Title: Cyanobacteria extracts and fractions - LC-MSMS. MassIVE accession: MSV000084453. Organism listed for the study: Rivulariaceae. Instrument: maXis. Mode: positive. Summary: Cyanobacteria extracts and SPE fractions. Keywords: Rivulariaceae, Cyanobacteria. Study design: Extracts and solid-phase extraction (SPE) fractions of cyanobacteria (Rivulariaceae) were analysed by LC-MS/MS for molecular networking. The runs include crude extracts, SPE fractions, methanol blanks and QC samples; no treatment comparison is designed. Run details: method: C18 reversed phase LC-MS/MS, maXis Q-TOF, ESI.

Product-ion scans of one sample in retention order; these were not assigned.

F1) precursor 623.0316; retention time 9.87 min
mz | I(rel)
----- | -----
540.0040 | 999
623.0317 | 969
558.0128 | 389
565.4027 | 342
393.9636 | 264
477.9858 | 257
475.9883 | 184
566.4064 | 175
455.9809 | 153
541.0101 | 151
125.9636 | 102
331.9414 | 100
349.9557 | 74
478.9785 | 70

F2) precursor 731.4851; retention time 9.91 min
mz | I(rel)
----- | -----
663.4974 | 999
664.5029 | 413
226.9317 | 127
729.5933 | 90
665.5012 | 86
729.6612 | 73
200.9335 | 72
688.4383 | 55

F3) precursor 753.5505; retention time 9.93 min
mz | I(rel)
----- | -----
753.5526 | 999
497.3052 | 137
689.5122 | 126
498.3066 | 64
690.5269 | 50
475.3191 | 27
226.9332 | 25
614.4779 | 21

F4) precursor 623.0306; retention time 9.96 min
mz | I(rel)
----- | -----
623.0320 | 999
540.0034 | 980
565.4056 | 346
477.9841 | 294
558.0179 | 230
393.9617 | 201
455.9818 | 156
541.0012 | 135
475.9963 | 130
289.9319 | 102
90.9407 | 96
351.9496 | 94
353.9419 | 89
158.9376 | 86

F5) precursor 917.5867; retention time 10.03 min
mz | I(rel)
----- | -----
917.5859 | 999
639.2823 | 597
579.2606 | 432
885.5584 | 385
607.2582 | 257
886.5652 | 206
580.2602 | 200
640.2894 | 192
503.2382 | 143
552.2713 | 118
565.2488 | 112
799.5604 | 106
521.2523 | 98
226.9320 | 97

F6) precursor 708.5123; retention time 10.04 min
mz | I(rel)
----- | -----
607.3917 | 999
551.3274 | 820
663.4545 | 804
495.2619 | 773
552.3309 | 390
608.3937 | 380
664.4590 | 319
496.2626 | 227
439.1960 | 144
609.3975 | 78
665.4623 | 74
553.3307 | 69
200.9340 | 54
226.9308 | 40

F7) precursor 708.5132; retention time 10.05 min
mz | I(rel)
----- | -----
551.3273 | 999
495.2620 | 978
607.3896 | 965
663.4554 | 759
552.3287 | 464
608.3938 | 404
664.4579 | 379
496.2651 | 261
439.1976 | 159
665.4633 | 107
553.3281 | 72
609.3975 | 70
440.2024 | 57

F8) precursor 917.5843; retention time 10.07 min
mz | I(rel)
----- | -----
917.5847 | 999
639.2809 | 697
579.2601 | 580
885.5562 | 521
886.5658 | 430
607.2541 | 332
640.2863 | 306
580.2619 | 289
565.2435 | 146
887.5765 | 141
608.2589 | 107
641.2849 | 106
552.2642 | 91
606.2496 | 84

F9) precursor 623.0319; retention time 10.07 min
mz | I(rel)
----- | -----
623.0341 | 999
540.0043 | 979
565.4031 | 488
558.0164 | 461
477.9838 | 403
393.9630 | 304
475.9867 | 205
226.9338 | 167
331.9432 | 153
415.9645 | 123
566.4101 | 115
455.9842 | 110
541.0080 | 110
413.9689 | 104

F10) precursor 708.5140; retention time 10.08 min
mz | I(rel)
----- | -----
551.3270 | 999
607.3910 | 978
495.2624 | 874
663.4551 | 763
608.3947 | 425
552.3303 | 391
664.4577 | 378
496.2664 | 263
439.1991 | 163
665.4602 | 84
609.3976 | 76
553.3331 | 68
497.2697 | 42

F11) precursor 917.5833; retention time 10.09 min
mz | I(rel)
----- | -----
917.5835 | 999
639.2863 | 683
579.2659 | 328
607.2556 | 313
885.5557 | 268
640.2828 | 245
886.5630 | 226
565.2436 | 199
580.2664 | 165
685.4390 | 117
226.9370 | 114
552.2657 | 108
608.2560 | 88
858.5809 | 82

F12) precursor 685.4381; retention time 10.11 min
mz | I(rel)
----- | -----
685.4380 | 999

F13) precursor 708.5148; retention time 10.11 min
mz | I(rel)
----- | -----
607.3910 | 999
551.3271 | 954
495.2633 | 794
663.4549 | 761
608.3938 | 437
664.4584 | 389
552.3303 | 373
496.2660 | 256
439.1975 | 135
665.4633 | 87
609.3983 | 77
553.3342 | 59
440.2028 | 42

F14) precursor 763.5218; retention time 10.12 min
mz | I(rel)
----- | -----
101.0393 | 999
102.0959 | 272
226.9355 | 100
102.0424 | 89
565.4050 | 47
264.2518 | 42

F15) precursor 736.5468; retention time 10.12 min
mz | I(rel)
----- | -----
74.0606 | 999
226.9336 | 490
607.3921 | 158
551.3217 | 97
663.4464 | 91
495.2711 | 83
362.9153 | 81
200.9411 | 79
736.5484 | 76
158.9409 | 67
75.0582 | 66
243.9264 | 59
552.3262 | 53
195.1196 | 51

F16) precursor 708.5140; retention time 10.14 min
mz | I(rel)
----- | -----
551.3269 | 999
495.2623 | 961
607.3904 | 889
663.4542 | 649
608.3937 | 403
552.3309 | 354
664.4587 | 306
496.2653 | 305
439.1969 | 170
609.3981 | 85
553.3328 | 74
665.4626 | 71
497.2671 | 46
440.2048 | 42

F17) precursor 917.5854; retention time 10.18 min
mz | I(rel)
----- | -----
917.5831 | 999
639.2804 | 610
579.2606 | 393
885.5542 | 333
886.5613 | 327
580.2580 | 256
640.2849 | 237
607.2520 | 196
799.5632 | 154
226.9333 | 121
887.5605 | 118
552.2739 | 117
565.2365 | 111
608.2464 | 97

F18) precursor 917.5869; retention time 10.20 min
mz | I(rel)
----- | -----
917.5811 | 999
639.2790 | 759
885.5548 | 510
886.5681 | 421
579.2559 | 338
607.2547 | 255
640.2876 | 237
565.2459 | 189
580.2582 | 146
552.2742 | 138
608.2559 | 128
503.2452 | 98
799.5439 | 96
887.5558 | 96

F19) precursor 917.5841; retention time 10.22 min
mz | I(rel)
----- | -----
917.5854 | 999
885.5588 | 638
639.2820 | 626
579.2618 | 542
607.2545 | 445
886.5578 | 301
640.2856 | 271
580.2638 | 211
608.2579 | 145
799.5538 | 139
552.2766 | 135
565.2382 | 124
606.2433 | 109
887.5677 | 97

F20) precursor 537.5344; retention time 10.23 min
mz | I(rel)
----- | -----
282.2653 | 999
283.2689 | 181
299.2930 | 164
281.2812 | 159

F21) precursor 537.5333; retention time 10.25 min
mz | I(rel)
----- | -----
282.2656 | 999
283.2683 | 205
299.2926 | 159
281.2803 | 124
300.2970 | 51

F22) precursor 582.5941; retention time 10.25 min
mz | I(rel)
----- | -----
282.2655 | 999
299.2928 | 464
281.2811 | 260
283.2688 | 228
537.5322 | 194
300.2982 | 83
538.5401 | 71

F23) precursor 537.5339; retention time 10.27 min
mz | I(rel)
----- | -----
282.2651 | 999
283.2689 | 216
299.2921 | 159
281.2809 | 120
300.2967 | 47

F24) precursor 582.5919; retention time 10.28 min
mz | I(rel)
----- | -----
282.2654 | 999
299.2932 | 477
281.2813 | 210
537.5303 | 171
283.2692 | 170
300.2971 | 108
538.5397 | 98

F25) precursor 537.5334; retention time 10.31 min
mz | I(rel)
----- | -----
282.2661 | 999
283.2690 | 227
299.2910 | 217
281.2806 | 98
537.5305 | 58
300.2961 | 46

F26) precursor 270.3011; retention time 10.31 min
mz | I(rel)
----- | -----
270.3004 | 999
186.1992 | 395
226.2339 | 165
102.0951 | 40
268.2475 | 36

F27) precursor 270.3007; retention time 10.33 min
mz | I(rel)
----- | -----
270.3014 | 999
186.2008 | 253
226.2326 | 154
148.0591 | 39
187.2065 | 32
114.0959 | 28

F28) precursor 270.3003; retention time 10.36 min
mz | I(rel)
----- | -----
270.3008 | 999
186.2002 | 224
226.2356 | 100
83.0511 | 48
187.2047 | 31
227.2372 | 26

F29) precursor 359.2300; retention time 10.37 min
mz | I(rel)
----- | -----
359.2310 | 999
90.9440 | 136
226.9333 | 75
222.9589 | 66
158.9399 | 53
207.0769 | 50
357.1912 | 48

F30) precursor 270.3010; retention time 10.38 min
mz | I(rel)
----- | -----
270.3008 | 999
186.2005 | 367
226.2363 | 177
184.1818 | 64
187.2052 | 60
268.2490 | 58
102.0956 | 53
114.0979 | 41
133.9500 | 35
156.1494 | 29

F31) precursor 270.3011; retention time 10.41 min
mz | I(rel)
----- | -----
270.3005 | 999
186.1986 | 541
226.2348 | 160
83.0517 | 44
230.1226 | 39
227.2376 | 36
102.0948 | 36

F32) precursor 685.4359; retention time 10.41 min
mz | I(rel)
----- | -----
615.4975 | 999
685.4369 | 938
616.5019 | 357
617.5089 | 140
90.9432 | 72

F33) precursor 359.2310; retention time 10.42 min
mz | I(rel)
----- | -----
359.2306 | 999
90.9431 | 71
158.9409 | 68
87.9874 | 62
156.9635 | 53

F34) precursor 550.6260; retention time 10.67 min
mz | I(rel)
----- | -----
550.6277 | 999
164.9926 | 36

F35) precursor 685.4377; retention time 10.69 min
mz | I(rel)
----- | -----
685.4386 | 999
683.6398 | 85
226.9352 | 79
529.3101 | 47
683.4390 | 47

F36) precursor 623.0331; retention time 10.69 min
mz | I(rel)
----- | -----
623.0337 | 999
540.0071 | 808
558.0146 | 378
477.9841 | 313
393.9624 | 181
565.4074 | 151
455.9846 | 121
413.9673 | 119
415.9652 | 115
475.9956 | 113
331.9383 | 107
621.4399 | 97
158.9364 | 93
355.0632 | 91

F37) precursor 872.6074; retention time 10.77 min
mz | I(rel)
----- | -----
872.6072 | 999
104.0762 | 176
226.9323 | 66
132.0710 | 57
423.2338 | 41

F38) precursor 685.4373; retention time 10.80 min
mz | I(rel)
----- | -----
685.4407 | 999
158.9411 | 68
226.9374 | 67
682.5571 | 54
549.0168 | 48
683.6339 | 47
223.0507 | 46

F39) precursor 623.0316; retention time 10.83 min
mz | I(rel)
----- | -----
623.0318 | 999
540.0049 | 783
475.9873 | 341
477.9828 | 254
455.9829 | 215
558.0148 | 203
331.9460 | 162
415.9597 | 151
541.0071 | 121
393.9618 | 112
493.9992 | 111
416.9629 | 111
565.4002 | 109
413.9677 | 106

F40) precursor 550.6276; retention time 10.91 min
mz | I(rel)
----- | -----
550.6276 | 999
158.9415 | 37
90.9420 | 26

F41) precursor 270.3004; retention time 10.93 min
mz | I(rel)
----- | -----
270.3015 | 999
186.2007 | 287
226.2331 | 192
187.2055 | 66
227.2371 | 63
254.2337 | 36
134.9724 | 34
83.0502 | 30

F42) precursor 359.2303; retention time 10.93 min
mz | I(rel)
----- | -----
359.2313 | 999
90.9421 | 113
158.9417 | 66
226.9385 | 54
357.1880 | 54
87.9893 | 44
177.0631 | 42

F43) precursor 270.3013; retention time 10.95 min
mz | I(rel)
----- | -----
270.3003 | 999
186.2006 | 370
226.2358 | 205
184.1831 | 52
134.9771 | 50
268.2545 | 41
227.2379 | 35

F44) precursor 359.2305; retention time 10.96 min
mz | I(rel)
----- | -----
359.2299 | 999
90.9430 | 119
84.0269 | 42

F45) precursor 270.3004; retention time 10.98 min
mz | I(rel)
----- | -----
270.3004 | 999
186.2007 | 372
226.2336 | 192
86.0621 | 51
100.0819 | 40
227.2372 | 39
268.2480 | 33
114.0996 | 33
187.2057 | 32

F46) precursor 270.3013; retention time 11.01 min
mz | I(rel)
----- | -----
270.3014 | 999
186.1997 | 304
226.2340 | 186
227.2349 | 83
102.0979 | 43
187.2074 | 37
184.1830 | 34
189.0927 | 34

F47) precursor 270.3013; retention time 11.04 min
mz | I(rel)
----- | -----
270.3007 | 999
186.1996 | 345
226.2351 | 336
187.2015 | 103
184.1839 | 57
83.0522 | 49
227.2385 | 48
268.2463 | 40
256.2509 | 38
230.1231 | 36

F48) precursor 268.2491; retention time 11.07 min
mz | I(rel)
----- | -----
186.2001 | 999
226.2367 | 645
102.0948 | 190
95.0530 | 149
101.0864 | 128
268.2480 | 122
83.0497 | 118
224.2181 | 115
198.9821 | 109

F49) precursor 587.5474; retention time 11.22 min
mz | I(rel)
----- | -----
587.5479 | 999
315.1814 | 23
90.9452 | 15
148.9549 | 13
584.5812 | 12
231.0405 | 12
470.9799 | 11
226.9338 | 11
556.1570 | 11

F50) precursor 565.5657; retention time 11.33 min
mz | I(rel)
----- | -----
310.2987 | 999
282.2661 | 983
311.3008 | 213
299.2922 | 183
309.3166 | 169
281.2822 | 148
327.3273 | 136
226.9333 | 131
283.2678 | 129
158.9409 | 62
565.5665 | 61
300.2932 | 52

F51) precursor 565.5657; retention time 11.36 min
mz | I(rel)
----- | -----
310.2990 | 999
282.2657 | 741
226.9334 | 267
158.9395 | 250
311.3010 | 204
299.2957 | 200
327.3245 | 178
283.2690 | 146
281.2838 | 136
309.3160 | 104
565.5663 | 87
563.3820 | 62
300.2960 | 58
328.3279 | 53

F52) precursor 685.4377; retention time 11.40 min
mz | I(rel)
----- | -----
685.4377 | 999
226.9361 | 83
683.6212 | 69
683.3445 | 60
359.0168 | 50

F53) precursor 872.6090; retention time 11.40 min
mz | I(rel)
----- | -----
872.6075 | 999
104.0753 | 119
226.9324 | 107
870.5818 | 72
593.2750 | 68
132.0754 | 54
533.2582 | 44
869.5540 | 41
594.2684 | 37

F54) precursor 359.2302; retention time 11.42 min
mz | I(rel)
----- | -----
359.2325 | 999
341.2006 | 54
158.9400 | 49
191.0088 | 44
293.1248 | 43

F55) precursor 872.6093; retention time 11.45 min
mz | I(rel)
----- | -----
872.6160 | 999
593.2722 | 231
104.0758 | 211
869.5626 | 128
226.9371 | 120
870.5778 | 116
533.2483 | 115
592.2725 | 88
132.0745 | 80
158.9379 | 66
594.2816 | 48

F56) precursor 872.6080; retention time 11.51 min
mz | I(rel)
----- | -----
872.6099 | 999
869.5650 | 378
104.0768 | 307
594.2735 | 289
593.2744 | 270
870.5606 | 247
592.2642 | 109
132.0738 | 89
533.2557 | 77
226.9344 | 69
534.2601 | 69
595.2710 | 46
425.0101 | 44

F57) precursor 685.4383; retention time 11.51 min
mz | I(rel)
----- | -----
685.4365 | 999
683.3434 | 58
284.9906 | 54

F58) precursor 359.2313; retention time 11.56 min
mz | I(rel)
----- | -----
359.2305 | 999
90.9438 | 218
93.0384 | 68
357.1979 | 65
226.9319 | 52

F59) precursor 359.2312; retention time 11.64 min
mz | I(rel)
----- | -----
359.2327 | 999
90.9430 | 141
357.1794 | 61
158.9397 | 58
87.9883 | 56
177.0659 | 45

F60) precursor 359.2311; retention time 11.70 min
mz | I(rel)
----- | -----
359.2310 | 999
158.9410 | 78
90.9436 | 58
226.9300 | 44
